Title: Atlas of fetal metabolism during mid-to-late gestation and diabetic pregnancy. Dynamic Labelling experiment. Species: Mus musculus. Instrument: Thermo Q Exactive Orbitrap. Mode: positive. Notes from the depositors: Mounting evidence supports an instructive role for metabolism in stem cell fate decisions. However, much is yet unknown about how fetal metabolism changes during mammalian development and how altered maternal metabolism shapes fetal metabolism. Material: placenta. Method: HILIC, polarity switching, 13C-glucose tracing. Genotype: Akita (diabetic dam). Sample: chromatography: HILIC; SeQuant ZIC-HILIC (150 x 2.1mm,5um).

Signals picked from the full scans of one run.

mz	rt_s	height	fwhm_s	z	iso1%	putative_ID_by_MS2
241.9252	383	2.2e5	15	-	-
529.8700	383	2.2e5	12	-	-
420.8688	383	1.9e5	12	-	-
259.8973	383	1.6e5	18	-	-
209.0679	383	1.5e5	9	-	-
127.0192	383	1.4e5	12	-	-
318.1278	383	1.0e5	9	-	-
422.8662	383	9.3e4	12	-	-
160.9665	383	9.0e4	9	-	-
502.8137	383	8.0e4	12	-	-
198.1230	386	7.0e5	12	-	-
337.9959	386	2.4e5	9	-	-
276.1542	386	2.1e5	16	1	14
154.1335	386	2.0e5	9	-	-
339.8442	386	2.0e5	18	-	-
100.0758	386	1.9e5	16	-	-
118.0861	389	1.1e6	16	1	6
234.9621	389	8.1e4	13	-	-
156.0764	392	7.5e6	16	1	6	histidine, C6H9N3O2 [M+H]+
110.0713	392	2.1e6	19	1	6
314.7860	392	2.8e5	23	-	-
298.8123	392	1.6e5	26	-	-
252.9501	395	3.0e5	13	-	-
309.1278	395	2.8e5	13	1	13	C11H21N2O8+
232.8409	395	2.4e5	26	-	-
290.9057	395	9.2e4	13	-	-
176.1276	398	9.1e5	10	1	9
348.0688	402	1.3e7	13	1	11
386.0245	402	2.8e6	13	1	10
423.9802	402	9.2e5	13	1	12
559.1559	402	5.9e5	13	1	22
136.0614	402	5.2e5	13	1	5
461.9359	402	3.2e5	13	1	11
370.0507	402	2.9e5	13	1	12
408.0064	402	2.0e5	13	-	-
84.0445	402	1.4e5	13	-	-
279.0466	402	1.2e5	22	1	9
276.1901	402	1.1e5	16	-	-
445.9620	402	1.0e5	13	-	-
426.0459	402	8.6e4	13	-	-
